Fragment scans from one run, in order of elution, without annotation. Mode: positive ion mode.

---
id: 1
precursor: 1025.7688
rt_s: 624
mz_values: [116.9690,168.9878,195.0353,337.2794,577.5318,601.5175,603.5117,603.5407,603.5775,629.5390,649.5170,651.5327,651.5714,653.5471,653.5792,677.5606,880.7128,880.7358,933.7639,1025.7588,1025.7780]
intensity_values: [17,13,100,9,24,47,8,39,8,12,13,84,13,11,19,28,10,7,15,5,37]

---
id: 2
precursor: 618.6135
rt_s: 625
mz_values: [250.2533,252.2634,262.2520,264.2670,282.2790,600.6022,600.6343,618.6153]
intensity_values: [4,8,2,31,7,6,4,100]

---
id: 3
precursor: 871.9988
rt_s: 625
mz_values: [236.2375,262.2529,263.2591,264.2693,265.2721,266.2787,574.4673,577.5132,587.5908,589.6049,597.5194,614.6185,615.6112,615.6506,617.6353,854.7404]
intensity_values: [5,12,27,100,62,20,29,36,15,7,7,23,83,23,44,40]

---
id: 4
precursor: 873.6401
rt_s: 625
mz_values: [573.5048,574.4874,575.5045,576.5059,576.5330,577.5172,577.5637,578.5095,600.5193,601.5150,603.5325,856.7548,857.7599]
intensity_values: [5,3,99,24,3,100,9,5,9,92,14,6,23]

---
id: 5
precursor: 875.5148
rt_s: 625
mz_values: [263.2377,265.2545,313.2758,339.2894,575.5033,576.5076,577.5182,578.5221,601.5192,602.5227,603.5362,604.5352,839.7487,857.7579,858.7642]
intensity_values: [4,3,2,3,95,46,91,43,100,52,13,7,2,11,11]

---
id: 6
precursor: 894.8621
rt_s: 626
mz_values: [262.2541,264.2687,278.2836,392.3921,577.3813,612.6060,614.6216,624.5037,880.7407,892.0098,894.8618]
intensity_values: [5,14,1,1,1,9,10,1,5,1,100]

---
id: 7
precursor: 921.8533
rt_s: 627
mz_values: [247.2412,263.2361,265.2549,337.2715,339.2908,527.4807,573.4895,575.5052,577.5170,599.5024,601.5168,603.5317,627.5328,883.7748,900.7953,918.8015]
intensity_values: [5,10,17,6,15,5,4,14,24,38,100,94,29,21,9,6]

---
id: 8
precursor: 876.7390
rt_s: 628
mz_values: [313.2735,314.2778,340.2933,551.5032,552.5068,553.5112,574.4893,575.5030,576.5066,577.5126,578.5217,579.5256,580.5402,581.5427,601.5196,602.5217,603.5266,604.5360,605.5418,841.7558,859.7686,868.7416]
intensity_values: [4,5,4,4,10,8,5,24,62,100,73,75,6,6,16,60,81,11,14,3,19,5]

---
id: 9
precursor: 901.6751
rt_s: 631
mz_values: [271.2421,289.2535,313.2714,339.2888,340.2932,551.5027,577.5177,578.5206,599.5038,600.5057,601.5157,602.5201,603.5336,604.5353,605.5493,606.5501,627.5325,628.5363,866.7700,883.7693,884.7770,898.9463]
intensity_values: [5,7,7,8,5,4,64,100,7,12,31,61,18,39,8,12,20,41,6,4,31,7]

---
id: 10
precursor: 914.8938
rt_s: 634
mz_values: [264.2705,339.2887,577.5164,589.5203,591.5350,599.5036,601.5197,603.5311,613.5145,615.5331,617.5471,627.5336,629.5474,632.6332,634.6514,641.5510,879.7766,896.8760,897.7871,909.7723,911.9371,914.8809]
intensity_values: [4,4,7,10,22,5,40,24,4,100,49,23,5,13,14,14,6,29,26,4,4,46]

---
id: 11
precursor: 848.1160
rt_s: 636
mz_values: [547.5102,549.4907,550.4699,565.5325,574.4671,574.4866,575.4920,576.5176,577.5152,830.7379,830.7623]
intensity_values: [32,22,22,33,11,18,33,78,100,13,53]

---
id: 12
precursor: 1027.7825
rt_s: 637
mz_values: [135.1173,195.0343,247.2393,265.2522,339.2881,575.5028,577.5112,601.5168,601.5886,603.5293,604.5775,604.7590,605.5447,629.5448,885.7946,902.8075,902.8508,1027.7938]
intensity_values: [3,3,5,15,8,10,13,42,3,100,9,3,37,17,5,4,2,3]

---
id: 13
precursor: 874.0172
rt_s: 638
mz_values: [264.2634,265.2464,266.2633,327.2953,573.4929,574.5063,575.5084,576.5023,576.5224,578.5199,591.5276,591.5580,600.5021,602.5231,603.5314,617.6310,855.7713,856.7553,870.7294,870.7547,870.7814]
intensity_values: [21,9,7,10,35,7,51,59,10,41,100,33,57,29,27,35,18,66,12,34,10]

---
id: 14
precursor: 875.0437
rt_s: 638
mz_values: [239.2365,263.2332,319.2681,575.5047,577.5172,592.5230,601.5164,603.5316,604.5342,618.6206,839.7318,856.8163,857.7615,872.0151]
intensity_values: [4,4,3,91,97,3,100,18,3,3,2,3,19,2]

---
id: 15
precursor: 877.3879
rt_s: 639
mz_values: [265.2503,551.4964,575.5016,576.5134,577.5179,578.5222,579.5356,580.5344,603.5331,604.5410,605.5403,859.7744]
intensity_values: [4,2,15,3,100,15,13,2,79,10,4,3]

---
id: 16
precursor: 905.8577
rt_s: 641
mz_values: [340.2939,575.5031,576.5056,577.5134,578.5181,579.5309,580.5328,582.5411,601.5195,602.5168,603.5247,604.5334,605.5410,606.5441,607.5571,608.5611,630.5465,631.5588,632.5673,634.5802,845.5380,888.7983]
intensity_values: [3,12,14,3,5,6,7,3,5,23,54,74,100,94,40,44,5,13,18,7,3,17]

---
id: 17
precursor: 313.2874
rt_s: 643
mz_values: [91.0567,149.0230,149.0416,163.1507,189.1628,217.2003,229.1925,253.2195,271.2321,313.2873]
intensity_values: [41,30,5,7,12,10,3,10,7,100]

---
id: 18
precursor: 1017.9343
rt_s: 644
mz_values: [147.1183,161.1359,175.1492,257.2255,259.2386,367.3351,369.3509,627.5308,649.5190,649.5964,737.6866,737.7142,883.7697,933.7884,959.7922,1017.9326]
intensity_values: [1,1,1,1,1,1,36,1,2,5,2,1,1,39,7,100]

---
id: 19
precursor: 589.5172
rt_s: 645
mz_values: [109.1091,111.1176,201.0448,395.0776,395.0976]
intensity_values: [5,14,9,100,44]

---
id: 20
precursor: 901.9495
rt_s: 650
mz_values: [253.2512,327.2887,577.6654,577.6847,577.7084,579.5309,580.3607,580.5529,580.7599,580.9152,601.5129,602.5198,602.5582,603.5316,604.5371,866.8000]
intensity_values: [12,3,3,4,2,100,3,15,3,4,5,13,2,5,7,2]

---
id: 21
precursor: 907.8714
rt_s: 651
mz_values: [59.0643,577.5164,578.5186,579.5225,580.5280,603.5295,604.5366,605.5417,606.5474,607.5566,608.5617,609.5747,610.5654,632.5673,633.5789,634.5830,890.8192,904.9788]
intensity_values: [11,27,48,6,3,7,24,61,85,91,100,8,4,4,19,39,7,5]

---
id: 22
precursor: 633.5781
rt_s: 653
mz_values: [264.2656,264.9976,265.2733,369.3441,633.5753]
intensity_values: [14,14,9,11,100]

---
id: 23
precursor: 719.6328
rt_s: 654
mz_values: [81.0725,135.1168,184.0742,201.1584,203.1757,287.2661,305.2409,369.3505,659.6158,659.6483,673.5781,719.6279]
intensity_values: [1,1,4,2,3,5,2,44,15,8,16,100]

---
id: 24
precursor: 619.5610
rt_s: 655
mz_values: [369.3468,617.5922,619.5641]
intensity_values: [14,4,100]

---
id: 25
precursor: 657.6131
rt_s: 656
mz_values: [109.1069,135.1183,147.1169,161.1311,205.1962,217.1953,259.2757,273.2729,282.0270,289.2729,289.3021,369.3522,370.3497,592.3956,657.6165]
intensity_values: [1,2,2,2,1,1,1,2,1,24,2,16,2,2,100]

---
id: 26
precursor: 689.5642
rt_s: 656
mz_values: [184.0830,355.3171,591.5030,629.5417,646.5394,647.5692,648.5757,689.5596]
intensity_values: [3,2,15,9,3,7,88,100]

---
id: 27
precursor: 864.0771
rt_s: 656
mz_values: [562.5308,563.5353,564.5421,565.5568,566.5525,577.5163,578.5180,589.5548,590.5575,592.5680,603.5286,604.5336,846.8022]
intensity_values: [3,48,100,3,7,12,15,36,79,7,7,7,26]

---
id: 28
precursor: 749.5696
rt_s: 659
mz_values: [147.1193,161.1339,243.2073,247.2464,257.2276,287.2699,311.2612,321.2063,339.2164,369.3526,381.2289,749.5734]
intensity_values: [3,4,7,3,4,3,2,4,3,43,26,100]

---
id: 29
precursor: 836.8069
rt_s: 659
mz_values: [184.0723,257.2231,432.2050,537.4959,537.5248,551.5185,563.5049,563.5425,565.5197,565.5499,577.5061,577.5170,579.5367,675.6257,776.5931,819.7846,833.8622,836.8163]
intensity_values: [53,5,44,32,64,12,63,100,4,12,8,53,4,30,41,38,5,37]

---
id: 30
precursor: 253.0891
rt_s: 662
mz_values: [59.0641,88.9387,114.9527,116.9691,134.9788,152.9906,195.0363,253.0894]
intensity_values: [41,2,4,80,6,4,100,9]

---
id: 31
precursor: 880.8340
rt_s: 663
mz_values: [184.0693,551.5090,578.5213,579.5289,579.5479,600.5153,607.5623,607.5981,635.5926,880.8298]
intensity_values: [9,3,3,54,11,3,51,5,5,100]

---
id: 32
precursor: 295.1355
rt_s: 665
mz_values: [114.9534,116.9685,134.9786,195.0359,237.0832]
intensity_values: [2,48,9,90,100]

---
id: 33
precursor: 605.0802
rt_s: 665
mz_values: [217.0184,411.0459,587.0517]
intensity_values: [100,82,4]

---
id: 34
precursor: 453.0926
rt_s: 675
mz_values: [217.0175,259.0653,392.9373,453.0904]
intensity_values: [36,100,3,28]

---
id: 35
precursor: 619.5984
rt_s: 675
mz_values: [71.0868,97.1072,619.6011]
intensity_values: [2,2,100]

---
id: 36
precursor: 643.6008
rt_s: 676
mz_values: [111.1170,363.3604,370.3593,448.9973,449.3586,608.5885,643.6019]
intensity_values: [3,2,5,4,8,5,100]

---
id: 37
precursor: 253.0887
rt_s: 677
mz_values: [59.0641,88.9385,114.9537,116.9684,134.9790,152.9896,195.0361,253.0914]
intensity_values: [43,3,4,84,7,3,100,9]

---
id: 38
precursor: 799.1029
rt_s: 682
mz_values: [217.0173,393.0368,411.0462,587.0568,605.0742,781.0869,799.1018]
intensity_values: [62,2,100,7,32,2,15]

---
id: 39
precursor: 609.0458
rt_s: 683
mz_values: [217.0191,306.9386,350.9887,393.0359,415.2123,524.0107,548.9382,609.0494]
intensity_values: [14,3,4,100,3,2,3,12]

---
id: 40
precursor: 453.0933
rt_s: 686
mz_values: [217.0175,259.0649,453.0948]
intensity_values: [33,100,33]

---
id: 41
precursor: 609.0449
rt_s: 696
mz_values: [217.0172,393.0378,609.0450]
intensity_values: [14,100,13]

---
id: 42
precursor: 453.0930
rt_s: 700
mz_values: [217.0175,259.0648,453.0915]
intensity_values: [35,100,26]

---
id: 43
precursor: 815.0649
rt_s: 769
mz_values: [232.9822,324.9071,427.0113,445.0215,603.0285,621.0390,797.0577,815.0687]
intensity_values: [2,5,56,5,100,92,64,44]

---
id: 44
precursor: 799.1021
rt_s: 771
mz_values: [217.0178,393.0370,411.0466,587.0537,605.0740,781.0804,799.1018]
intensity_values: [55,3,100,17,35,8,17]

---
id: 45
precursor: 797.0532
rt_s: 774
mz_values: [217.0179,340.9048,409.0314,411.0478,427.0113,500.9252,516.9130,560.9907,585.0386,603.0283,778.9378,779.0649,797.0597]
intensity_values: [5,2,6,7,11,4,3,3,4,100,3,4,57]

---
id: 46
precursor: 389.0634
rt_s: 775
mz_values: [116.9690,134.9787,152.9897,195.0364,371.0540,389.0644]
intensity_values: [33,5,3,100,22,8]

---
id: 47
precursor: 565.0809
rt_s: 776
mz_values: [116.9682,195.0354,268.9497,310.9969,329.0070,353.0435,371.0540,565.0836]
intensity_values: [3,27,3,6,16,3,100,9]

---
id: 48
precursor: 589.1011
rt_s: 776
mz_values: [201.0429,219.0569,394.0682,395.0728,589.0977]
intensity_values: [39,4,3,100,19]

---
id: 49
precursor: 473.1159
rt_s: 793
mz_values: [116.9678,195.0367,279.0922,390.9727,412.9627,473.1210]
intensity_values: [16,99,100,36,13,42]

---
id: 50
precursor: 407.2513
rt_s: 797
mz_values: [84.0802,98.9869,116.9700,123.1146,155.0086,156.0542,195.0366,212.1396,243.9471,253.2602,262.8929,407.2483]
intensity_values: [4,9,15,5,22,9,84,14,15,4,4,100]

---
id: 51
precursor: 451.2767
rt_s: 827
mz_values: [59.0627,116.9706,195.0368,390.9699]
intensity_values: [18,5,66,100]

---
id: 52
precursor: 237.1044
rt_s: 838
mz_values: [88.9384,98.9762,114.9528,116.9689,134.9791,152.9897,158.9952,159.0318,195.0358]
intensity_values: [6,4,5,100,10,3,2,2,86]

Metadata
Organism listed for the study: Homo sapiens/Rattus norvegicus
Sample: method: QTOF positive mode
Study: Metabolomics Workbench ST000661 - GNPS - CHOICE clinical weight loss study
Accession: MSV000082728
